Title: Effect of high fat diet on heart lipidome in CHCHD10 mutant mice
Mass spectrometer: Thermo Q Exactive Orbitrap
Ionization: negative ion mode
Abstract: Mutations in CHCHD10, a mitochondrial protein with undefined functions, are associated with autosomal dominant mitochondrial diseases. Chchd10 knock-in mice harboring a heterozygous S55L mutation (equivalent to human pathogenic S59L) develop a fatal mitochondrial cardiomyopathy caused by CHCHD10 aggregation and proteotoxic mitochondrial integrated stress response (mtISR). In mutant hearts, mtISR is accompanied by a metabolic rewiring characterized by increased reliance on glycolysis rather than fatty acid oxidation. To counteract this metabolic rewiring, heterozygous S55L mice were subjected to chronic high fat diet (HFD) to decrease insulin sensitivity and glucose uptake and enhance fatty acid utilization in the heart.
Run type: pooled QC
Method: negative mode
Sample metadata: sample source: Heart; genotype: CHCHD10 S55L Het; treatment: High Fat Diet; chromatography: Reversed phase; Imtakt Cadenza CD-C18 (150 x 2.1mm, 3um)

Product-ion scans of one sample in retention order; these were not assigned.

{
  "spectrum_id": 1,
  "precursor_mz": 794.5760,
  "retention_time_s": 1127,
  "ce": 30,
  "mz": [303.2331, 283.2640, 281.2496, 255.2326, 789.8184, 279.2350, 190.9303, 455.4731, 168.0419, 78.9590, 92.0550, 242.3039, 72.0633],
  "intensity": [1000, 878, 271, 100, 90, 84, 75, 73, 70, 68, 66, 64, 57]
}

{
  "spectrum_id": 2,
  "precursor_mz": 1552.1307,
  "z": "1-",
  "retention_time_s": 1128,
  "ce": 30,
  "mz": [303.2331, 283.2644, 766.5398, 259.2423, 91.8091, 140.0121, 480.3115, 78.9591, 196.0386, 304.2390, 392.5649, 584.1152, 773.1963, 883.8882],
  "intensity": [1000, 659, 393, 54, 44, 41, 39, 36, 29, 28, 27, 27, 27, 26]
}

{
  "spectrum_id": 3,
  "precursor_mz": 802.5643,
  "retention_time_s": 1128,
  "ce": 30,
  "mz": [742.5972, 78.9590, 168.0430, 307.2641, 308.2682, 283.2644, 741.5931, 802.5723, 279.2334, 284.2677, 152.9957, 255.2317, 169.0473, 800.2620],
  "intensity": [1000, 946, 850, 693, 574, 502, 349, 322, 268, 205, 140, 114, 39, 35]
}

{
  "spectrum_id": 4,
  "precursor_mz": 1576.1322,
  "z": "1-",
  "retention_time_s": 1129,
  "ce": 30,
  "mz": [283.2664, 327.2332, 790.5397, 303.2339, 91.8078, 78.9590, 140.0112, 1164.6769, 152.9953, 1036.8164, 577.3559, 140.1384, 301.4324, 940.3078],
  "intensity": [1000, 600, 435, 433, 252, 135, 76, 74, 73, 72, 72, 71, 67, 65]
}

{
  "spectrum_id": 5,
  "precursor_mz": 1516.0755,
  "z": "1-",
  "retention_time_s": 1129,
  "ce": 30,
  "mz": [303.2330, 283.2646, 329.2481, 91.8100, 748.5237, 766.5352, 285.2602, 91.8039, 1151.1597, 196.0378, 1323.2616, 87.5827, 83.5831, 68.7554],
  "intensity": [1000, 911, 640, 583, 443, 234, 198, 185, 127, 125, 120, 92, 88, 85]
}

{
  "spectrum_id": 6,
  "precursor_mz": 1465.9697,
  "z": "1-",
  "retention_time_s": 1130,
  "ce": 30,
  "mz": [281.2496, 1142.3085, 816.2794, 606.8569, 1253.3127, 324.2134, 327.7126, 66.9953, 611.2155, 55.9558],
  "intensity": [1000, 744, 688, 641, 638, 589, 581, 575, 562, 388]
}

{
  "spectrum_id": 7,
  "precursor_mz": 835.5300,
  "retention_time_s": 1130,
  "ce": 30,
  "mz": [303.2333, 283.2650, 304.2361, 284.2672, 767.5403, 281.2398, 78.9588, 152.9958, 280.2338, 140.0118, 196.0385, 480.3102, 539.1548, 259.2431],
  "intensity": [1000, 820, 656, 530, 493, 151, 90, 77, 71, 63, 61, 51, 44, 38]
}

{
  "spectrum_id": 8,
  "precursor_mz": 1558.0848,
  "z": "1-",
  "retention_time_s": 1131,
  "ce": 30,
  "mz": [283.2657, 303.2332, 327.2328, 790.5386, 91.8079, 766.5367, 196.0382, 480.3091, 140.0124, 281.2489, 1054.7113, 533.7966, 304.2363, 78.9589],
  "intensity": [1000, 618, 338, 287, 258, 217, 140, 83, 67, 48, 47, 47, 45, 43]
}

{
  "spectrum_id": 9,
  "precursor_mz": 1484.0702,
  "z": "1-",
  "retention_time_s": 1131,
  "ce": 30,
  "mz": [281.2488, 303.2333, 283.2643, 255.2327, 282.2527, 304.2357, 766.5314, 716.5223, 717.5258, 256.2360, 140.0112, 767.5350, 284.2678, 1177.6447],
  "intensity": [1000, 707, 457, 344, 306, 212, 179, 160, 156, 89, 84, 63, 57, 53]
}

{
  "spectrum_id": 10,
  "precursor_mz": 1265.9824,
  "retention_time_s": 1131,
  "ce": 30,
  "mz": [1213.9230, 431.6546, 514.1280, 154.8802, 634.3029, 174.2056, 70.9684],
  "intensity": [1000, 910, 818, 773, 731, 666, 571]
}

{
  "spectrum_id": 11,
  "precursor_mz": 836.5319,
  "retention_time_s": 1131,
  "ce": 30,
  "mz": [283.2647, 303.2332, 304.2366, 284.2676, 768.5438, 305.2406, 152.9954, 78.9590, 285.2693, 440.7387, 329.2467, 287.0231, 376.9338, 59.0135],
  "intensity": [1000, 487, 393, 297, 284, 219, 103, 87, 85, 65, 64, 61, 61, 59]
}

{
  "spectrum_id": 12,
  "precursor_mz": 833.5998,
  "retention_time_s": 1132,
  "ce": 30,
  "mz": [280.2363, 283.2641, 279.2328, 303.2333, 281.2393, 773.5836, 284.2674, 766.5359, 285.2704, 282.2438, 168.0433, 78.9591, 259.2443, 140.0116],
  "intensity": [1000, 756, 748, 733, 573, 402, 314, 223, 200, 177, 113, 102, 83, 47]
}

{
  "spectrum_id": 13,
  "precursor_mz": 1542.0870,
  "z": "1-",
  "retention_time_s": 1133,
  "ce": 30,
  "mz": [329.2485, 303.2331, 91.8060, 283.2643, 774.5497, 1230.8700, 766.5270, 115.5264, 166.2956, 133.5816, 111.3230, 218.4679, 56.9185, 79.3162],
  "intensity": [1000, 960, 870, 619, 245, 211, 182, 172, 161, 160, 153, 153, 152, 147]
}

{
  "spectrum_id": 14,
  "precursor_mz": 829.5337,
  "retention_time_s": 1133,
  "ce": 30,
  "mz": [279.2329, 283.2643, 303.2329, 770.5697, 766.5356, 168.0433, 279.2643, 259.2444, 61.9880, 508.3417, 78.9591, 480.3121, 724.4322, 146.9649],
  "intensity": [1000, 612, 272, 209, 67, 52, 26, 24, 22, 19, 17, 15, 14, 12]
}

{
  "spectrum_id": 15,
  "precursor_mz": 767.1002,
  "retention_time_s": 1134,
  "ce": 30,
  "mz": [303.2330, 283.2643, 304.2359, 284.2675, 140.0120, 259.2429, 196.0382, 480.3092, 78.9589, 59.0133, 205.1966, 481.3107, 122.0010],
  "intensity": [1000, 735, 195, 136, 112, 76, 65, 62, 51, 36, 14, 12, 11]
}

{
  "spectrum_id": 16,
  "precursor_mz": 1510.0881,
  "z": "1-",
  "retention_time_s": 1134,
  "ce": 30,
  "mz": [281.2481, 303.2334, 283.2646, 91.8063, 282.2520, 766.5398, 304.2366, 284.2683, 836.2578, 285.5558, 478.2976, 140.0115, 950.5815, 187.7738],
  "intensity": [1000, 487, 394, 393, 257, 97, 88, 87, 78, 73, 71, 68, 63, 55]
}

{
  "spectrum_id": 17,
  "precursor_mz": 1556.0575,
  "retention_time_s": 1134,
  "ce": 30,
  "mz": [283.2651, 303.2329, 91.8050, 766.5410, 304.2371, 91.8111, 284.2685, 1266.8910, 78.9592, 1319.4924, 768.5517, 260.3572, 250.2841, 152.9960],
  "intensity": [1000, 929, 285, 242, 161, 154, 145, 102, 96, 83, 80, 76, 73, 72]
}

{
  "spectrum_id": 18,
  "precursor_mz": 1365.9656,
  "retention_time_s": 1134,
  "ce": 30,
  "mz": [793.8920, 226.9635, 67.9362, 173.1888, 60.0749, 56.9542],
  "intensity": [1000, 933, 803, 788, 628, 595]
}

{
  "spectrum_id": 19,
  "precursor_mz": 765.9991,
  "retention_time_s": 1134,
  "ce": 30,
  "mz": [303.2330, 283.2643, 259.2432, 140.0117, 480.3101, 196.0387, 78.9590, 205.1957, 59.0135],
  "intensity": [1000, 766, 102, 81, 63, 58, 35, 13, 11]
}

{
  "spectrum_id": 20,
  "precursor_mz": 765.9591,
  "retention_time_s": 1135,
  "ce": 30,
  "mz": [303.2331, 283.2643, 259.2431, 140.0118, 196.0381, 480.3100, 78.9590, 59.0134, 205.1960, 462.3004],
  "intensity": [1000, 751, 96, 84, 65, 62, 46, 31, 27, 12]
}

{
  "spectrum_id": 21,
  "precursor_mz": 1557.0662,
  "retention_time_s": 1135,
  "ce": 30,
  "mz": [303.2336, 283.2644, 91.8063, 767.5416, 284.2679, 1358.8466, 766.5299, 304.2363, 906.9193, 913.6122, 152.9959, 656.9846, 1204.6128, 280.7481],
  "intensity": [1000, 879, 145, 139, 121, 113, 109, 101, 93, 90, 85, 83, 80, 77]
}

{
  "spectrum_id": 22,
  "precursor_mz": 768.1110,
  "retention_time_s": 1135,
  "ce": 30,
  "mz": [303.2331, 304.2364, 283.2644, 284.2678, 140.0118, 78.9589, 259.2431, 481.3124, 196.0381, 305.2393, 59.0134, 285.2705, 260.2462, 480.3082],
  "intensity": [1000, 909, 761, 604, 135, 103, 96, 77, 76, 68, 64, 37, 35, 28]
}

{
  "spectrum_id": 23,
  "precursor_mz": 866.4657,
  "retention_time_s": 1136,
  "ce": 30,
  "mz": [331.2650, 806.5942, 78.9591, 283.2651, 328.2355, 196.8947, 152.9957, 624.9557, 852.0781, 303.2323, 327.2344, 319.9914, 336.2122, 92.8613],
  "intensity": [1000, 495, 436, 359, 137, 117, 109, 103, 102, 102, 99, 87, 85, 79]
}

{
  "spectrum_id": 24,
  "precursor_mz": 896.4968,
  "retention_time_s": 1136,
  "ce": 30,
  "mz": [196.0381, 297.9997, 283.2621, 896.4875, 882.3190, 364.8508, 433.1880, 116.1157, 223.9649, 303.2334, 215.9544, 134.0459, 135.9032, 54.0099],
  "intensity": [1000, 916, 878, 865, 678, 670, 634, 604, 602, 597, 547, 533, 527, 440]
}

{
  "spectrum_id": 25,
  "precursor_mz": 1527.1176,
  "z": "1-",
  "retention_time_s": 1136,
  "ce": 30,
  "mz": [303.2327, 283.2626, 922.8370, 306.0561, 91.2606, 1071.6780, 91.8091, 328.1162, 217.6273, 91.0891, 57.2098],
  "intensity": [1000, 353, 295, 273, 260, 252, 244, 236, 226, 195, 161]
}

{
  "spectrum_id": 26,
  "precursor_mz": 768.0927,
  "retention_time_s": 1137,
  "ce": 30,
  "mz": [303.2332, 304.2368, 283.2642, 284.2680, 140.0119, 305.2388, 196.0387, 78.9589, 481.3123, 259.2426, 59.0134, 260.2468, 285.2715, 480.3086],
  "intensity": [1000, 950, 854, 638, 167, 132, 115, 108, 107, 105, 81, 72, 58, 55]
}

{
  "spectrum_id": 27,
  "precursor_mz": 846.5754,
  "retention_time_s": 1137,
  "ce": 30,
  "mz": [305.2488, 283.2646, 796.5775, 431.2894, 283.2937, 78.9589, 698.7028, 673.2427, 797.7266, 414.1492, 294.8651, 200.1171, 146.0746, 136.1321],
  "intensity": [1000, 344, 168, 83, 60, 55, 48, 47, 46, 45, 44, 43, 37, 33]
}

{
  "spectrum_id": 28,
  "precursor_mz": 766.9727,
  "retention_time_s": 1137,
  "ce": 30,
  "mz": [303.2330, 283.2642, 304.2370, 140.0120, 259.2428, 284.2677, 196.0386, 480.3062, 78.9590, 59.0134, 205.1961, 122.0005],
  "intensity": [1000, 723, 131, 102, 84, 79, 75, 58, 46, 40, 38, 10]
}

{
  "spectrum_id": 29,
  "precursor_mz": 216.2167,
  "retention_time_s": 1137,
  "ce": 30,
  "mz": [70.6463, 185.3503, 103.8191, 78.8238],
  "intensity": [1000, 915, 862, 741]
}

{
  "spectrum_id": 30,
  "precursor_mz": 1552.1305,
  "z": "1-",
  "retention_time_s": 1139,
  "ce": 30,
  "mz": [303.2333, 283.2646, 766.5404, 140.0119, 259.2433, 91.8051, 480.3067, 196.0382, 91.8113, 281.2485, 304.2358, 945.1890, 59.0134, 738.7137],
  "intensity": [1000, 752, 392, 102, 82, 71, 71, 38, 34, 26, 23, 22, 22, 21]
}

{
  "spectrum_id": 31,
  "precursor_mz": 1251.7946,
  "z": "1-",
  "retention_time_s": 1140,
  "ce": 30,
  "mz": [471.8830, 593.9209, 74.0244, 306.0819, 170.0600, 251.1640, 211.0204, 53.9572],
  "intensity": [1000, 986, 940, 812, 765, 750, 736, 661]
}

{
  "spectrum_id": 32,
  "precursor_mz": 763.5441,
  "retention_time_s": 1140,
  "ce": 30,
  "mz": [255.2331, 256.2364, 703.5489, 329.2499, 330.2506, 763.5419, 78.9592, 702.5469, 464.3113, 465.3143, 168.0432, 446.3034, 224.0673, 255.2543],
  "intensity": [1000, 521, 260, 222, 177, 81, 42, 33, 30, 24, 22, 22, 20, 19]
}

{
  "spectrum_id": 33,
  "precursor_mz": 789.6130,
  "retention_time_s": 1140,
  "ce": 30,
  "mz": [281.2486, 729.5876, 282.2521, 168.0431, 78.9590, 283.2663, 327.2329, 152.9957, 284.2674, 702.5167, 730.5793, 464.3145, 480.3086, 465.3157],
  "intensity": [1000, 865, 680, 640, 618, 487, 201, 124, 114, 76, 47, 44, 42, 41]
}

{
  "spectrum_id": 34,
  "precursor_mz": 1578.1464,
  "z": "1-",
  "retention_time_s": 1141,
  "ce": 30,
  "mz": [303.2330, 283.2643, 766.5396, 140.0120, 259.2429, 480.3092, 196.0377, 304.2365, 78.9590, 284.2676, 59.0133, 205.1964, 91.8057, 85.1753],
  "intensity": [1000, 753, 367, 103, 95, 74, 57, 48, 47, 43, 34, 30, 27, 16]
}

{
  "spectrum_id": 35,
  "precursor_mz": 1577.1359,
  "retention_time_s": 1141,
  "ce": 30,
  "mz": [303.2331, 283.2642, 766.5438, 91.8082, 259.2427, 304.2330, 140.0120, 941.2552, 1351.2665, 1474.2054, 370.4074, 690.2935, 868.5145, 524.1029],
  "intensity": [1000, 793, 312, 149, 140, 90, 66, 43, 41, 37, 37, 37, 37, 36]
}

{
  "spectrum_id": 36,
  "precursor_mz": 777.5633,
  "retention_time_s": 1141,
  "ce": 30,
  "mz": [717.5916, 168.0430, 78.9590, 329.2496, 255.2333, 330.2511, 777.5582, 465.3164, 286.2636, 510.5816, 706.8898, 669.5499, 132.1270, 92.9046],
  "intensity": [1000, 796, 670, 115, 89, 79, 41, 34, 28, 28, 24, 24, 22, 20]
}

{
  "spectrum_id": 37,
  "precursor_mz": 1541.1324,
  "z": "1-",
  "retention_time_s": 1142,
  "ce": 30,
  "mz": [303.2327, 283.2648, 304.2358, 673.3903, 766.5359, 1491.8352, 217.6903, 421.0407, 764.7181, 179.1325, 70.0226, 81.4340, 64.3225, 59.1849],
  "intensity": [1000, 677, 237, 225, 215, 206, 198, 188, 172, 159, 150, 145, 138, 131]
}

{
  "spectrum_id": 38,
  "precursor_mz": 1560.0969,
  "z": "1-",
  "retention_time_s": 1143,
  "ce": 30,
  "mz": [283.2646, 303.2334, 329.2490, 792.5563, 766.5396, 480.3072, 91.8091, 140.0120, 196.0382, 304.2368, 284.2685, 462.3064, 1143.5079, 86.0376],
  "intensity": [1000, 729, 538, 343, 322, 109, 76, 51, 51, 49, 48, 36, 34, 32]
}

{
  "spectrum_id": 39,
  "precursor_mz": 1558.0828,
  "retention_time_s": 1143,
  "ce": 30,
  "mz": [283.2651, 303.2325, 91.8065, 790.5419, 296.4464, 852.9550, 327.2296, 1402.5253, 948.1163, 670.2795, 405.7110, 731.4908, 146.5482, 127.5647],
  "intensity": [1000, 749, 332, 152, 137, 128, 123, 118, 117, 111, 111, 110, 102, 98]
}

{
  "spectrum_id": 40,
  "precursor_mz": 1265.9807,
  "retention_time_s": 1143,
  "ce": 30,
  "mz": [443.1811, 131.1562, 78.9801, 77.8893],
  "intensity": [1000, 802, 732, 707]
}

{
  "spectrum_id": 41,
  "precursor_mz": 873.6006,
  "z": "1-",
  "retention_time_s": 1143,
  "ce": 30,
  "mz": [61.9881, 78.9591, 168.0433, 813.6506, 385.9698, 281.9144, 250.1138],
  "intensity": [1000, 129, 75, 46, 35, 34, 32]
}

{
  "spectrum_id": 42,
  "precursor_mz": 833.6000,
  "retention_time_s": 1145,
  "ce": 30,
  "mz": [280.2361, 279.2336, 283.2644, 303.2339, 281.2390, 773.5781, 284.2676, 766.5352, 285.2705, 78.9590, 480.3112, 282.2429, 513.4600, 140.0113],
  "intensity": [1000, 881, 851, 559, 516, 386, 351, 244, 223, 104, 89, 79, 62, 58]
}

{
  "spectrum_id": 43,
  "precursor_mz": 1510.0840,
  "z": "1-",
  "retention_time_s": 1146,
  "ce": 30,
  "mz": [279.2329, 283.2643, 303.2330, 766.5400, 742.5388, 140.0120, 480.3068, 196.0382, 259.2434, 91.8086, 280.2370, 78.9588, 279.2644, 59.0134],
  "intensity": [1000, 857, 754, 262, 235, 120, 97, 87, 71, 54, 51, 44, 22, 20]
}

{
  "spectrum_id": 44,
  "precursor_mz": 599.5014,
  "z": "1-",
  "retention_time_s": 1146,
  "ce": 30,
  "mz": [61.9881],
  "intensity": [1000]
}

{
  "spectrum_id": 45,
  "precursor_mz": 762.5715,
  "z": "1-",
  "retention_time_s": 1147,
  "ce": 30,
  "mz": [255.2330, 702.5439, 329.2493, 78.9589, 736.7487, 614.8366, 96.9498],
  "intensity": [1000, 296, 210, 44, 24, 23, 21]
}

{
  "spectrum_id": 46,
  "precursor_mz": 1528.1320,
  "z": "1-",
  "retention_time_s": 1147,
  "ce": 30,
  "mz": [279.2328, 283.2645, 742.5397, 91.8062, 280.2376, 998.0804, 140.0123, 181.3852, 1243.7719, 283.2346, 693.2463, 455.6068, 100.2824, 222.6986],
  "intensity": [1000, 343, 203, 28, 24, 18, 18, 17, 17, 17, 16, 16, 14, 14]
}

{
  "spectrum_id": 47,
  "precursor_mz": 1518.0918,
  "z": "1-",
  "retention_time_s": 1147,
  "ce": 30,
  "mz": [279.2330, 283.2676, 327.2326, 280.2367, 91.8066, 775.5461, 774.5389, 742.5345, 328.2381, 743.5389, 78.9590, 140.0124, 464.3127, 196.0380],
  "intensity": [1000, 304, 269, 227, 163, 119, 118, 109, 108, 100, 95, 52, 52, 49]
}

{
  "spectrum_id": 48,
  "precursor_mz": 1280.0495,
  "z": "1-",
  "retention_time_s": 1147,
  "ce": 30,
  "mz": [279.2328, 283.2648, 742.5405, 280.2361, 196.0381, 140.0121, 190.8064, 230.1189, 67.0895, 68.8891],
  "intensity": [1000, 364, 232, 37, 19, 19, 18, 16, 15, 13]
}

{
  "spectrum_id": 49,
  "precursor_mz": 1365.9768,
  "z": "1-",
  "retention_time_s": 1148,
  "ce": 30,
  "mz": [1182.1493, 548.5482, 362.3940, 264.7979, 534.3273, 167.9742, 50.9055],
  "intensity": [1000, 897, 834, 818, 800, 727, 541]
}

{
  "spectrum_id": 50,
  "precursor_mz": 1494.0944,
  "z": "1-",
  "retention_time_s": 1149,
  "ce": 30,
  "mz": [279.2329, 331.2643, 283.2643, 742.5356, 750.5446, 280.2372, 227.2039, 436.2819, 378.0145, 59.9901],
  "intensity": [1000, 722, 250, 193, 177, 63, 41, 40, 38, 32]
}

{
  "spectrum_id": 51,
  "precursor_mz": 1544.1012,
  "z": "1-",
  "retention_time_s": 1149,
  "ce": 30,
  "mz": [279.2335, 283.2642, 327.2343, 91.8093, 303.2329, 71.9357, 94.5568, 133.7126, 63.1716, 59.5264],
  "intensity": [1000, 955, 704, 420, 297, 169, 165, 161, 159, 157]
}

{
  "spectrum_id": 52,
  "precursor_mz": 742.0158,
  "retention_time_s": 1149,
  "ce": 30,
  "mz": [279.2329, 283.2643, 140.0118, 480.3077, 196.0381, 78.9586],
  "intensity": [1000, 362, 35, 31, 30, 14]
}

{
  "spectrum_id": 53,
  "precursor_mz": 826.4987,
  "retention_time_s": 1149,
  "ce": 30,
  "mz": [279.2332, 283.2646, 742.5355, 506.8860, 592.5480, 316.6819, 514.2979, 123.1435],
  "intensity": [1000, 268, 213, 44, 42, 41, 38, 32]
}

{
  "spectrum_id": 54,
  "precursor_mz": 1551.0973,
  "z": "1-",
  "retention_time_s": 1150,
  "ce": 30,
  "mz": [327.2333, 775.5492, 774.5411, 283.2415, 464.3132, 328.2356, 78.9591, 284.2471, 446.3037, 91.8070, 196.0383, 279.2323, 140.0121, 59.0134],
  "intensity": [1000, 530, 523, 338, 306, 268, 226, 189, 178, 175, 109, 99, 94, 80]
}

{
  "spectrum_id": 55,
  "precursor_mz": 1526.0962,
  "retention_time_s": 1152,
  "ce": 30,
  "mz": [331.2645, 327.2326, 774.5425, 91.8055, 750.5411, 283.2425, 446.3057, 196.0372, 464.3151, 147.0551, 78.9588, 353.1289, 816.1117, 415.6965],
  "intensity": [1000, 412, 325, 298, 256, 111, 79, 78, 74, 66, 63, 61, 59, 58]
}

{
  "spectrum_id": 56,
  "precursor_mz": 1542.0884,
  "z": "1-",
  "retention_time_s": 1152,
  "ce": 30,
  "mz": [303.2328, 327.2322, 283.2665, 91.8058, 279.2339, 774.5381, 91.8123, 766.5444, 464.3120, 267.1820, 204.2300, 127.4694, 78.9588, 87.2539],
  "intensity": [1000, 982, 829, 663, 500, 233, 183, 178, 150, 123, 115, 113, 111, 110]
}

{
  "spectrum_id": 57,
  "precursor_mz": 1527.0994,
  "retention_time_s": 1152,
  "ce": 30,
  "mz": [331.2641, 91.8077, 279.2339, 327.2328, 332.2669, 775.5389, 283.2402, 78.9590, 751.5504, 283.2675, 464.3119, 750.5402, 140.0114, 436.2845],
  "intensity": [1000, 511, 490, 384, 333, 282, 158, 145, 141, 127, 122, 118, 98, 89]
}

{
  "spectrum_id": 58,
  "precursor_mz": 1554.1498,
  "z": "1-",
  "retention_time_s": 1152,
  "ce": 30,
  "mz": [279.2332, 283.2651, 280.2358, 742.5324, 91.8105, 743.5362, 91.8046, 284.2664, 279.2045, 700.9708, 140.0122, 289.8197, 193.1350, 195.7858],
  "intensity": [1000, 271, 195, 167, 128, 110, 84, 52, 48, 37, 36, 36, 35, 35]
}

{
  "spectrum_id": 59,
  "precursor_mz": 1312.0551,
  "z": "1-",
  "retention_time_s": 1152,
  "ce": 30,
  "mz": [327.2324, 774.5471, 283.2428, 464.3138, 78.9589, 1207.3293, 1092.5715, 1159.5892, 446.3042, 1157.5563, 90.9106, 584.1633, 169.1926, 517.3279],
  "intensity": [1000, 691, 343, 141, 111, 99, 93, 92, 89, 87, 85, 85, 78, 77]
}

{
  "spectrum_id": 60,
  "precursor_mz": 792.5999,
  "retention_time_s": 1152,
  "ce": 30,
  "mz": [283.2651, 329.2487, 255.2329, 256.2359, 284.2688, 732.5861, 140.0117, 78.9591, 257.2393, 196.0382, 281.2484, 328.2363, 327.2312, 731.5775],
  "intensity": [1000, 996, 368, 235, 216, 207, 168, 151, 107, 105, 101, 98, 43, 38]
}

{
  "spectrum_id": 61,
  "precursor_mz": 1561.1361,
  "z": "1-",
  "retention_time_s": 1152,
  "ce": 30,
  "mz": [91.8102, 327.2335, 775.5436, 91.8041, 774.5543, 78.9589, 1540.9788, 283.2435, 856.8909, 171.2939, 140.0110, 362.0285, 77.3721, 81.7251],
  "intensity": [1000, 842, 442, 403, 341, 305, 278, 246, 239, 226, 224, 217, 202, 193]
}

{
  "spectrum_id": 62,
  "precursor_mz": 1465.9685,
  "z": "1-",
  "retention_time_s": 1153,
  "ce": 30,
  "mz": [378.3746, 283.9887, 210.8865, 93.0355, 73.9550],
  "intensity": [1000, 942, 921, 788, 744]
}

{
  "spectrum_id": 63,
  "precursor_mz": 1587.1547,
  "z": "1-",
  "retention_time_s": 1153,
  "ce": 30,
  "mz": [91.8107, 1025.2291, 304.8560, 231.0627, 289.2675, 327.2324, 166.8013, 52.2967, 140.1926, 68.7355],
  "intensity": [1000, 628, 571, 565, 563, 545, 511, 490, 467, 439]
}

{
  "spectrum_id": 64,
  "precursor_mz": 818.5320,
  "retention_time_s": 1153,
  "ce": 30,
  "mz": [281.2484, 331.2640, 269.2502, 758.5701, 267.2336, 750.5423, 78.9590, 168.0430, 283.2645, 295.2649, 757.6131, 281.2765, 255.2330, 140.0121],
  "intensity": [1000, 618, 343, 323, 296, 186, 143, 94, 92, 76, 70, 65, 63, 52]
}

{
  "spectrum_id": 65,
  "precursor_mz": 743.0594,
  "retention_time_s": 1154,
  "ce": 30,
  "mz": [279.2329, 283.2642, 280.2362, 284.2673, 140.0122, 196.0379, 78.9588, 480.3119],
  "intensity": [1000, 372, 151, 53, 41, 31, 27, 17]
}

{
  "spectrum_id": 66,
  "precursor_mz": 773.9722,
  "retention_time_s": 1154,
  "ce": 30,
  "mz": [327.2332, 283.2433, 464.3147, 446.3050, 140.0118, 78.9590, 229.1956, 196.0380, 59.0133, 267.2692, 403.2615, 327.2683, 249.1858, 255.2117],
  "intensity": [1000, 434, 409, 146, 143, 134, 109, 98, 93, 73, 30, 22, 21, 19]
}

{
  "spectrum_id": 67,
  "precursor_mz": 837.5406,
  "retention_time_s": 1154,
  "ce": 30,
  "mz": [327.2328, 774.5408, 464.3136, 821.1779, 659.1649, 514.5201, 810.6750, 78.9590, 835.1107, 135.9029, 639.0754, 210.0668, 131.8787, 111.0288],
  "intensity": [1000, 284, 222, 185, 172, 171, 168, 164, 160, 159, 155, 153, 143, 134]
}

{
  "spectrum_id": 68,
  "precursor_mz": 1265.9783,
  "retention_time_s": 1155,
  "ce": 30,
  "mz": [632.1312, 465.7177, 100.8717, 669.0561, 607.8905, 278.0526, 142.8495],
  "intensity": [1000, 952, 944, 910, 887, 818, 787]
}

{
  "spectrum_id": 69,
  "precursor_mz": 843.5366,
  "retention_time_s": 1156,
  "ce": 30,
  "mz": [775.5488, 327.2331, 279.2323, 328.2373, 78.9588, 283.2432, 464.3177, 284.2457, 465.3184, 140.0114, 297.2809, 168.0429, 553.3373, 784.5782],
  "intensity": [1000, 969, 839, 515, 510, 344, 294, 204, 178, 150, 145, 121, 116, 110]
}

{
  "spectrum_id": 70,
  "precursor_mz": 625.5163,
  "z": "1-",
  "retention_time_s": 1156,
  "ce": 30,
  "mz": [61.9881, 101.0336, 378.8319],
  "intensity": [1000, 11, 11]
}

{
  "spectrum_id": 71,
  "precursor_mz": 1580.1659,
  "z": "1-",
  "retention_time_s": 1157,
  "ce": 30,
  "mz": [279.2329, 283.2654, 742.5411, 91.8078, 1338.3038, 779.2642, 140.0112, 1348.3098, 469.9832, 351.5916, 915.1729, 605.3074, 163.1363, 269.2480],
  "intensity": [1000, 340, 237, 157, 49, 47, 45, 45, 42, 42, 38, 37, 36, 35]
}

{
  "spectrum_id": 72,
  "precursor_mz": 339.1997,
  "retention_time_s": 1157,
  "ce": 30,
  "mz": [339.1997, 183.0123, 180.8280, 329.7449, 196.9086, 179.8009],
  "intensity": [1000, 57, 25, 24, 24, 24]
}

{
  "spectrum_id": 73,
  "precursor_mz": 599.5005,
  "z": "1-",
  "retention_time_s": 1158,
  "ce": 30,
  "mz": [61.9881],
  "intensity": [1000]
}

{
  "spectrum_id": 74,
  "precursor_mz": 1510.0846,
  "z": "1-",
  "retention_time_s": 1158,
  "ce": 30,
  "mz": [279.2329, 283.2646, 303.2328, 766.5362, 91.8075, 742.5359, 1363.1261, 537.4250, 319.6481, 270.5692, 129.2740, 178.6932, 271.6147, 240.9584],
  "intensity": [1000, 940, 660, 301, 276, 102, 84, 83, 82, 82, 78, 76, 73, 73]
}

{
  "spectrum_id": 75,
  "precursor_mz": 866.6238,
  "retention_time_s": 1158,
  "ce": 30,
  "mz": [152.9959, 329.2483, 283.2635, 78.9588, 806.6027, 359.2927, 419.2600, 357.2818, 337.3101, 494.3622, 223.0012, 284.2659, 303.2340, 96.9695],
  "intensity": [1000, 976, 897, 439, 428, 123, 122, 117, 116, 113, 91, 82, 70, 70]
}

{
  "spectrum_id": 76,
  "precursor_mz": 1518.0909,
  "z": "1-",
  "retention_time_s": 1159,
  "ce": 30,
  "mz": [279.2331, 327.2329, 283.2682, 280.2362, 774.5460, 742.5389, 743.5436, 775.5454, 196.0381, 464.3140, 283.2422, 78.9589, 140.0121, 328.2374],
  "intensity": [1000, 325, 320, 231, 211, 169, 130, 117, 117, 109, 100, 91, 54, 53]
}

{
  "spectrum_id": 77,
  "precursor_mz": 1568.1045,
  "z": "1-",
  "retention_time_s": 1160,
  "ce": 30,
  "mz": [283.2655, 329.2489, 327.2340, 91.8097, 330.2516, 781.3257, 266.3674, 775.5394, 215.3878, 792.5548, 1193.0450, 140.0120, 143.6444, 116.6804],
  "intensity": [1000, 805, 605, 371, 226, 211, 205, 202, 190, 186, 185, 182, 176, 167]
}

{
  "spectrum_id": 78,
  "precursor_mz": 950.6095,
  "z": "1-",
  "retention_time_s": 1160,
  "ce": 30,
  "mz": [112.9856, 812.7562, 793.5234, 471.1714, 376.3537, 90.9007, 156.0382],
  "intensity": [1000, 46, 44, 44, 39, 34, 32]
}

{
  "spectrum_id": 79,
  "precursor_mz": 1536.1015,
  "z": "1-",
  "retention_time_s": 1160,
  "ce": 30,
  "mz": [279.2334, 283.2646, 329.2464, 280.2367, 284.2670, 196.0385, 91.8056, 742.5303, 285.2607, 140.0115, 330.2499, 91.8104, 793.5463, 606.9537],
  "intensity": [1000, 799, 431, 239, 143, 129, 102, 100, 95, 89, 84, 81, 79, 70]
}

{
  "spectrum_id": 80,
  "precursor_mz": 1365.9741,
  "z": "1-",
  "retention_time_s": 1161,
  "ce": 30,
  "mz": [325.3126, 586.4290, 318.1863, 155.1214, 210.8119, 81.8755, 130.9143, 91.0429],
  "intensity": [1000, 951, 874, 859, 797, 731, 725, 713]
}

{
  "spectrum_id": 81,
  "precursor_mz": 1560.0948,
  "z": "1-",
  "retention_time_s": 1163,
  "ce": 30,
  "mz": [283.2652, 303.2324, 329.2483, 91.8060, 140.0119, 908.3691, 285.2573, 766.5321, 232.6814, 792.5506, 198.2994, 150.4687, 148.7387, 63.1352],
  "intensity": [1000, 656, 578, 484, 131, 125, 124, 120, 106, 106, 93, 87, 83, 81]
}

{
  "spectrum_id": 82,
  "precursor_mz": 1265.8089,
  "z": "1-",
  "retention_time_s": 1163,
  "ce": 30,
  "mz": [87.0089, 306.0834, 738.9097, 158.0460, 961.4852, 521.0366, 494.0585, 908.8563, 425.0363],
  "intensity": [1000, 901, 561, 545, 523, 523, 451, 450, 406]
}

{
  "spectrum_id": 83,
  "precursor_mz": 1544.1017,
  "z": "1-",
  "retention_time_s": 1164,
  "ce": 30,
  "mz": [91.8071, 303.2339, 283.2643, 331.2642, 329.2483, 1119.0275, 1502.3578, 489.6788, 794.0967, 318.7465, 121.7733, 189.6335, 140.0120, 142.6927],
  "intensity": [1000, 377, 344, 337, 271, 216, 205, 190, 190, 184, 181, 170, 167, 150]
}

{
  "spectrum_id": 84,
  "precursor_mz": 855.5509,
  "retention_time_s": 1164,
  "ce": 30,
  "mz": [283.2641, 303.2331, 305.2489, 304.2372, 795.5691, 329.2483, 284.2681, 796.5811, 792.5477, 168.0433, 285.2602, 78.9591, 305.2810, 508.3432],
  "intensity": [1000, 679, 598, 477, 309, 308, 183, 166, 130, 123, 116, 116, 51, 47]
}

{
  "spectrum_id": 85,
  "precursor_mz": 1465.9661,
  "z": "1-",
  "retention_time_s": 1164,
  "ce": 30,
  "mz": [681.5991, 779.5212, 450.1686, 387.2657, 460.1332, 197.2038, 116.8725],
  "intensity": [1000, 963, 915, 841, 815, 750, 667]
}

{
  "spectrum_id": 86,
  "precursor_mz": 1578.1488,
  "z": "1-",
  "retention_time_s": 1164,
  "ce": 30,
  "mz": [283.2650, 329.2486, 91.8066, 792.5641, 828.9841, 344.3242, 1445.0236, 519.9653, 250.2067, 748.3590, 814.0597, 408.1852, 844.5759, 947.7892],
  "intensity": [1000, 572, 341, 175, 125, 112, 112, 109, 108, 106, 103, 102, 100, 97]
}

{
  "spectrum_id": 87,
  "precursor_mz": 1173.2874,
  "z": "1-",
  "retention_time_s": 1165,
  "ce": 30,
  "mz": [223.0289, 165.0407, 91.0219, 843.1000, 195.8680, 79.0492, 150.9818, 151.9286],
  "intensity": [1000, 682, 594, 152, 113, 108, 107, 106]
}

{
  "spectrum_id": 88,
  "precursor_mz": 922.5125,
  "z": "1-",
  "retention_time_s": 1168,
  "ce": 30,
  "mz": [922.5129, 283.2632, 564.2610, 459.2001, 196.0370, 381.2039, 708.1621, 327.6706, 740.7146, 78.9590, 407.3333, 76.1113],
  "intensity": [1000, 812, 762, 755, 733, 651, 642, 640, 639, 617, 573, 508]
}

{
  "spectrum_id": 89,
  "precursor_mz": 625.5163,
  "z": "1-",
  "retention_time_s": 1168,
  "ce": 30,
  "mz": [61.9881, 91.8078, 139.5423],
  "intensity": [1000, 81, 12]
}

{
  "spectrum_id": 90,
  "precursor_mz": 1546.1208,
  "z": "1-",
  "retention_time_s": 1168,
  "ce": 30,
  "mz": [305.2481, 283.2647, 91.8093, 329.2484, 331.2639, 1405.2330, 792.5592, 1214.4291, 481.3122, 406.5610, 356.4958, 256.5497, 79.6255, 235.7034],
  "intensity": [1000, 897, 730, 437, 308, 236, 231, 224, 223, 219, 204, 190, 181, 176]
}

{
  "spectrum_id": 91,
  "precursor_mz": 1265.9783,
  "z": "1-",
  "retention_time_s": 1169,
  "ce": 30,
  "mz": [306.0845, 74.0246, 87.0090, 1245.8538, 512.7213, 1136.3397, 70.9576, 334.8885, 236.0610, 58.0055],
  "intensity": [1000, 855, 840, 763, 670, 666, 634, 634, 616, 457]
}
